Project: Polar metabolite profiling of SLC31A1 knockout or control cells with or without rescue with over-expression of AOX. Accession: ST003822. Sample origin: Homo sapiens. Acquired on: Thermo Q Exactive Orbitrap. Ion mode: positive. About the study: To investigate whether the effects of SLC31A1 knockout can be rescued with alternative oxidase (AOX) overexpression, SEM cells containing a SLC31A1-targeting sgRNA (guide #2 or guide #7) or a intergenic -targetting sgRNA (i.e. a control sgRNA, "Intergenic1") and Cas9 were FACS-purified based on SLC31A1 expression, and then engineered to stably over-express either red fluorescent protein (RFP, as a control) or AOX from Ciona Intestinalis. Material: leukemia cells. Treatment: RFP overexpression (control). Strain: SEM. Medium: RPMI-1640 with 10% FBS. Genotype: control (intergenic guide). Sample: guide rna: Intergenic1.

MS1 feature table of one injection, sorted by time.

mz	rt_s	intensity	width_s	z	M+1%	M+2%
150.027	193	4.6e4	28	-	-	-
245.065	194	2.0e5	18	-	-	-
186.090	194	1.6e5	22	-	-	-
373.123	194	9.2e4	18	-	-	-
213.098	194	8.9e4	93	-	-	-
877.911	194	8.2e4	21	-	-	-
119.060	194	7.7e4	27	-	-	-
343.153	194	7.4e4	19	-	-	-
207.018	194	5.9e4	90	-	-	-
327.034	194	5.8e4	16	-	-	-
193.078	194	5.1e4	12	-	-	-
833.584	194	4.6e4	13	-	-	-
240.152	194	4.3e4	44	-	-	-
126.055	196	1.5e5	48	-	-	-
194.085	196	5.7e4	74	-	-	-
174.149	196	4.6e4	44	-	-	-
756.546	196	4.5e4	19	-	-	-
381.020	196	4.4e4	15	-	-	-
232.118	196	4.3e4	44	-	-	-
239.128	196	3.9e4	12	-	-	-
400.242	196	3.5e4	15	-	-	-
152.071	197	2.5e5	16	-	-	-
846.897	197	2.5e5	15	1	38	27
234.134	197	1.1e5	49	-	-	-
487.004	197	7.4e4	33	-	-	-
134.060	197	6.7e4	21	-	-	-
185.081	197	6.0e4	30	-	-	-
435.315	197	5.7e4	7	-	-	-
388.253	197	4.8e4	18	-	-	-
751.538	197	4.5e4	22	-	-	-
187.060	197	4.0e4	34	-	-	-
478.952	199	2.3e5	47	-	-	-
479.944	199	2.2e5	47	-	-	-
269.046	199	1.5e5	7	-	-	-
323.103	199	1.2e5	9	-	-	-
200.092	199	5.2e4	56	-	-	-
333.152	199	4.3e4	22	-	-	-
286.249	199	4.1e4	19	-	-	-
146.118	199	3.6e4	18	-	-	-
445.951	200	1.4e5	50	-	-	-
150.055	200	8.8e4	28	-	-	-
341.097	200	7.8e4	84	-	-	-
177.066	200	7.6e4	62	-	-	-
165.066	200	6.6e4	48	-	-	-
211.089	200	6.2e4	24	-	-	-
187.108	200	3.8e4	16	-	-	-
359.108	202	2.7e5	18	1	18	-
131.034	202	1.6e5	12	-	-	-
95.060	202	1.4e5	21	-	-	-
214.091	202	1.3e5	82	-	-	-
235.007	202	1.1e5	12	-	-	-
180.175	202	3.8e4	7	-	-	-
249.134	202	3.6e4	6	-	-	-
158.190	202	3.1e4	10	-	-	-
127.087	203	3.0e5	22	-	-	-
449.968	203	1.5e5	61	-	-	-
377.144	203	6.5e4	18	-	-	-
446.229	203	5.6e4	19	-	-	-
168.066	204	2.3e5	51	-	-	-
171.077	204	1.5e5	33	-	-	-
270.061	204	9.2e4	41	-	-	-
229.082	204	6.1e4	83	-	-	-
230.248	204	4.8e4	46	-	-	-
193.163	204	4.6e4	13	-	-	-
169.086	204	4.6e4	27	-	-	-
375.091	204	4.4e4	27	-	-	-
135.055	204	4.0e4	38	-	-	-
496.340	204	4.0e4	10	-	-	-
154.074	204	3.4e4	37	-	-	-
480.948	206	4.8e4	37	-	-	-
428.950	206	4.7e4	43	-	-	-
269.113	207	7.5e4	52	-	-	-
226.075	207	4.8e4	16	-	-	-
172.097	207	4.0e4	27	-	-	-
84.620	207	3.3e4	6	-	-	-
183.102	207	3.1e4	9	-	-	-
446.010	209	1.9e5	61	-	-	-
411.943	209	9.3e4	64	-	-	-
412.935	209	7.3e4	58	-	-	-
111.493	209	5.2e4	56	-	-	-
445.728	209	4.7e4	25	-	-	-
196.080	209	3.9e4	61	-	-	-
396.198	209	3.4e4	15	-	-	-
270.316	212	6.6e4	52	-	-	-
187.080	212	4.7e4	50	-	-	-
309.126	212	3.5e4	10	-	-	-
133.086	212	3.2e4	19	-	-	-
178.050	212	3.0e4	16	-	-	-
438.377	213	3.2e4	10	-	-	-
247.088	213	3.1e4	34	-	-	-
135.102	213	2.4e4	68	-	-	-
446.019	215	6.8e4	16	-	-	-
257.095	215	4.9e4	52	-	-	-
290.269	215	4.3e4	53	-	-	-
446.221	215	4.0e4	12	-	-	-
257.186	215	3.3e4	13	-	-	-
258.074	216	1.2e5	61	-	-	-
400.254	216	3.6e4	33	-	-	-
251.047	216	3.4e4	27	-	-	-
195.138	216	2.8e4	56	-	-	-
